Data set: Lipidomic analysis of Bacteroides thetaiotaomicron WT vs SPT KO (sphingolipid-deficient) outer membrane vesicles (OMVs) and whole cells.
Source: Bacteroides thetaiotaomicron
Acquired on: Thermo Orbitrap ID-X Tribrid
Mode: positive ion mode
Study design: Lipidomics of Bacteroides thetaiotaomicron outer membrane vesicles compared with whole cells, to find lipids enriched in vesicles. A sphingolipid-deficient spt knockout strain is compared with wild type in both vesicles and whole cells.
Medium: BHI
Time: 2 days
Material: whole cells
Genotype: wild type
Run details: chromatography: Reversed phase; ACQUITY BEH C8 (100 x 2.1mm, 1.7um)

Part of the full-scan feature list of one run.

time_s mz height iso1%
243 418.280 8.7e4 -
243 470.369 5.7e4 -
243 410.311 5.7e4 -
243 323.198 5.7e4 -
243 514.395 5.3e4 -
244 301.216 1.1e5 23
244 309.242 8.1e4 -
244 332.331 6.7e4 -
244 454.220 5.9e4 -
244 318.300 3.6e5 17
244 343.132 2.7e5 17
244 298.347 2.2e5 23
244 401.167 1.9e5 19
244 405.102 1.4e5 17
244 607.302 1.3e5 58
244 473.089 1.1e5 25
244 487.105 9.9e4 -
244 321.149 9.0e4 -
244 437.128 8.8e4 -
244 549.076 8.5e4 -
244 419.118 8.0e4 -
244 241.264 7.6e4 -
244 429.162 7.4e4 -
244 369.141 5.9e4 -
244 374.327 5.9e4 -
244 387.152 5.8e4 -
244 499.099 5.8e4 -
244 535.060 5.5e4 -
244 577.048 5.5e4 -
244 591.064 5.3e4 -
244 732.547 2.3e5 42
244 315.157 1.5e5 17
244 372.347 1.1e5 27
244 310.201 1.0e5 -
244 293.175 9.1e4 20
245 317.157 2.5e5 -
245 228.196 2.0e5 16
245 293.209 7.8e4 -
245 808.378 5.3e4 86
245 358.272 3.5e5 24
245 285.242 2.4e5 17
245 320.256 1.9e5 15
246 413.230 1.3e5 27
246 887.407 1.1e5 66
246 302.269 3.2e5 18
246 280.261 2.1e5 12
246 339.251 1.7e5 18
246 313.274 1.2e5 -
246 424.327 6.7e4 -
246 310.235 6.3e4 -
246 383.204 3.2e5 20
246 273.185 2.7e5 20
246 361.222 1.8e5 19
246 281.248 6.8e4 -
246 259.154 5.3e4 -
247 469.277 1.5e5 -
247 417.309 1.4e5 22
247 395.327 1.0e5 -
247 329.317 6.9e4 -
247 360.347 2.7e5 24
247 650.320 1.7e5 63
247 395.172 7.3e4 -
247 333.201 7.0e4 -
248 311.219 1.8e5 22
248 225.221 7.5e4 -
248 373.190 6.9e4 -
248 335.279 2.3e5 21
248 311.275 1.9e5 -
248 291.253 1.6e5 19
248 249.185 1.8e5 -
248 352.306 1.3e5 -
248 329.170 1.0e5 -
248 454.338 7.0e4 -
248 527.261 6.8e4 -
248 410.311 6.6e4 -
249 267.195 3.6e5 16
249 355.179 9.9e4 -
249 413.123 9.4e4 -
249 475.093 7.5e4 -
249 930.426 6.3e4 90
249 498.364 5.6e4 -
249 330.300 5.1e4 -
249 414.285 1.2e5 -
249 405.156 8.2e4 -
250 307.188 2.5e5 17
250 542.390 6.3e4 -
250 316.285 6.0e4 -
250 579.051 5.5e4 -
250 370.332 3.5e5 19
250 502.337 2.4e5 23
250 324.251 1.8e5 -
250 391.141 1.6e5 23
250 367.246 1.2e5 -
250 327.253 1.1e5 22
250 365.124 1.0e5 -
250 517.081 8.4e4 -
250 298.238 7.4e4 -
250 383.174 6.8e4 -
250 593.067 6.1e4 -
250 481.110 5.2e4 -
